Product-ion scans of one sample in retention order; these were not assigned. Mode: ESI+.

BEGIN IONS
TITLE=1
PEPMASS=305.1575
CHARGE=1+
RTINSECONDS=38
64.9784 2
98.9755 32
104.9930 2
116.9860 19
134.9967 7
203.0230 3
222.9673 9
240.9780 100
241.1110 5
258.9885 45
259.1215 3
263.9940 3
305.1573 77
END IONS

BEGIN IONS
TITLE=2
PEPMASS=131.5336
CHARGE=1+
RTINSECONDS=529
60.0449 2
78.9992 4
79.0182 4
87.0041 6
88.0044 100
88.0234 15
97.0097 43
99.0136 2
111.0203 2
113.9638 4
115.9642 31
116.9719 4
END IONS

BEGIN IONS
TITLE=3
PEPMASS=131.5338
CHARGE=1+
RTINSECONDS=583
56.9653 3
60.0449 3
78.9992 3
79.0181 10
87.0042 6
88.0044 100
88.0233 26
97.0097 41
99.0132 2
106.0149 2
111.0204 4
113.9640 5
115.9642 36
116.9720 4
END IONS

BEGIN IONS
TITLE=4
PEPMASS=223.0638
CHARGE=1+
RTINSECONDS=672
56.9654 2
57.0705 4
85.0649 2
98.9754 100
99.9788 27
109.1013 3
116.9860 84
117.9893 23
121.1014 2
123.0807 5
134.9966 49
136.0000 16
140.0020 33
140.9620 3
141.0055 21
149.0232 7
153.0072 2
158.0126 42
158.9719 3
159.0163 30
176.0229 3
181.0286 3
182.0319 2
199.9971 2
207.0328 2
209.0118 4
223.0637 31
END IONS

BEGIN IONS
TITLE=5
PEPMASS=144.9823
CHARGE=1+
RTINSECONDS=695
60.9582 4
62.9296 14
72.0094 12
81.0146 44
90.0197 17
103.9557 24
121.9663 100
122.0194 2
144.9823 9
END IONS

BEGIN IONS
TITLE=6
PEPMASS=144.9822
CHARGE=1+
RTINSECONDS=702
60.9581 2
62.9295 15
72.0094 8
81.0145 26
90.0197 12
103.9557 26
121.9662 100
144.9822 9
END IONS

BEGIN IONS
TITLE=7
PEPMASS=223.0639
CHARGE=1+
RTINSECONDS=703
73.0287 2
98.9754 100
99.9788 27
116.9860 68
117.9894 20
134.9964 42
136.0000 16
140.0020 22
141.0057 20
158.0126 30
159.0163 27
176.0234 2
181.0285 2
209.0118 2
223.0636 11
END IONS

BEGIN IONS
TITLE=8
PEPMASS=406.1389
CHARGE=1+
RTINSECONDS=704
74.0967 14
91.0577 3
149.0450 27
167.0555 37
223.0408 2
223.0638 100
225.0431 53
227.0222 11
229.0012 2
281.0512 10
283.0304 2
285.0086 4
297.0833 13
299.0619 47
355.0705 5
END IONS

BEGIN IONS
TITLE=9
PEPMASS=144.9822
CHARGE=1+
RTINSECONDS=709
62.9295 15
72.0094 6
81.0146 17
90.0197 8
103.9557 27
121.9663 100
144.9823 10
END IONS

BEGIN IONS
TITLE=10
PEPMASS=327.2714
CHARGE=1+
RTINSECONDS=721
69.0702 3
71.0858 3
77.0056 27
81.0698 3
83.0859 4
89.0597 2
95.0160 100
97.1012 3
109.0318 4
118.0321 4
181.7989 2
309.2598 3
327.2716 37
END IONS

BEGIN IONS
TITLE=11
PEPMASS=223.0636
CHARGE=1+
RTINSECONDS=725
91.8904 8
98.9754 100
99.9787 26
116.9859 69
117.9893 17
134.9964 39
135.0059 9
140.0018 29
141.0048 10
158.0126 24
159.0161 25
162.9551 9
169.0950 7
183.8353 9
223.0636 23
END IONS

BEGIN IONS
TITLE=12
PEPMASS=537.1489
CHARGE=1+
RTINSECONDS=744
61.0107 4
73.0472 65
91.0575 83
167.0551 5
223.0640 57
225.0427 36
227.0220 9
238.0642 5
268.9789 18
281.0519 11
285.0099 75
299.0630 32
355.0704 100
371.1039 16
373.0791 6
458.9418 6
END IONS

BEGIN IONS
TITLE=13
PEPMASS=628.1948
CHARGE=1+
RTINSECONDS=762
62.9901 2
73.0472 59
75.0263 3
91.0575 83
93.0367 2
114.0734 5
149.0451 12
167.0556 15
223.0639 68
225.0431 34
227.0226 7
268.9788 13
281.0513 11
283.0313 3
285.0099 61
297.0826 7
299.0620 46
303.0209 5
341.0177 3
355.0704 100
359.0290 21
371.1017 32
373.0808 7
429.0890 7
END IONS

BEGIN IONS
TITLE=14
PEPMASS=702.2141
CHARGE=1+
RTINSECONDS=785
73.0472 63
75.0263 3
91.0575 96
114.0739 5
149.0451 21
167.0558 30
223.0640 58
223.0862 3
225.0431 29
227.0222 7
239.0952 6
268.9786 12
281.0522 14
283.0295 3
285.0102 57
297.0822 12
299.0623 66
303.0211 5
341.0182 6
343.0004 4
355.0254 3
355.0706 100
355.1161 2
359.0289 53
371.1018 32
373.0811 6
429.0892 24
445.1225 6
END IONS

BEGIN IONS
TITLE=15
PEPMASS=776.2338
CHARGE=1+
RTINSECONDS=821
73.0472 61
75.0263 3
91.0575 93
114.0736 6
149.0452 24
167.0554 32
221.0833 4
223.0641 39
225.0429 26
227.0216 5
239.0951 6
268.9787 9
281.0520 17
283.0317 5
285.0100 54
297.0834 9
299.0620 100
303.0203 6
341.0190 6
342.9953 4
344.9796 3
355.0703 97
359.0294 45
371.1013 33
373.0802 8
415.0370 3
429.0901 15
445.1208 3
END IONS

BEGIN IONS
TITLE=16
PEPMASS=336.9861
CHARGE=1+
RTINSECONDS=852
90.9768 12
104.9925 100
172.9799 16
186.9956 50
254.9830 9
268.9983 4
END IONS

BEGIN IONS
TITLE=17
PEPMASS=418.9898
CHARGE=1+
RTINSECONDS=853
71.0859 2
90.9771 9
104.9925 100
149.0234 2
172.9798 14
186.9956 63
254.9825 13
268.9987 14
END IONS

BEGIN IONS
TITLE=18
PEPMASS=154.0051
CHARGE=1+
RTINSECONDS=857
68.9431 3
71.9406 67
71.9522 97
80.9954 7
81.0145 3
89.0021 27
89.9507 5
90.0009 75
92.0064 7
98.0074 12
99.0061 30
101.0113 96
102.0108 8
110.0166 14
112.0181 8
112.9669 100
113.0168 31
117.9596 14
118.9601 4
119.9572 26
120.9647 3
130.9774 22
130.9889 7
135.9704 5
136.9704 3
137.9677 14
140.9756 4
142.9731 10
END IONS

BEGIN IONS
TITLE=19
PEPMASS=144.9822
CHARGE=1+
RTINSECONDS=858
60.9582 8
62.9296 3
63.0042 3
72.0094 36
80.0162 2
81.0146 100
90.0197 31
100.1122 2
103.9557 6
121.9663 22
END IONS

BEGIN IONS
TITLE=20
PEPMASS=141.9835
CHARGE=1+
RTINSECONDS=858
59.9308 14
59.9615 3
100.9569 23
118.9675 100
128.9632 2
141.9836 8
END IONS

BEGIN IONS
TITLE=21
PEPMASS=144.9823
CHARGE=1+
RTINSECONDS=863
60.9582 8
62.9295 11
63.0042 2
72.0094 29
80.0161 2
81.0146 100
90.0197 38
103.9557 20
121.9663 71
122.0193 5
144.9823 5
END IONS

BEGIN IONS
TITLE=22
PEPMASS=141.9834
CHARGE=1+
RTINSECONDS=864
59.9308 11
100.9569 23
118.9675 100
128.9626 2
141.9835 7
END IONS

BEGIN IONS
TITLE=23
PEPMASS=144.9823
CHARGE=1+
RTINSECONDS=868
60.9582 5
62.9295 16
72.0094 14
81.0146 55
90.0197 21
103.9557 26
121.9663 100
122.0193 8
144.9824 7
END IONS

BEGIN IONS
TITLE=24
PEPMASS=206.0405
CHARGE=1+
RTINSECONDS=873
101.0086 4
113.9639 5
119.0190 15
119.9787 2
123.9550 5
123.9645 10
124.0245 13
142.0351 100
146.0190 7
160.0456 9
163.0183 14
163.9686 4
164.0299 10
164.9722 7
165.0130 5
165.0511 4
181.0288 8
183.0241 18
END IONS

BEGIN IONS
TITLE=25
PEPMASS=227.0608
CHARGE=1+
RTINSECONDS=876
121.0077 3
139.0184 2
145.0072 3
163.0184 100
181.0289 44
186.0343 31
END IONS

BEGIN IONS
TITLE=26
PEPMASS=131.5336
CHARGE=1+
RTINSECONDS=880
78.9992 3
79.0182 4
87.0042 12
88.0044 100
97.0097 46
99.0138 4
111.0203 4
113.9638 12
114.9655 3
115.9642 35
116.9723 3
END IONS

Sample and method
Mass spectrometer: Q Exactive
Method: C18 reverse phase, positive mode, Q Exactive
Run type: blank
Title: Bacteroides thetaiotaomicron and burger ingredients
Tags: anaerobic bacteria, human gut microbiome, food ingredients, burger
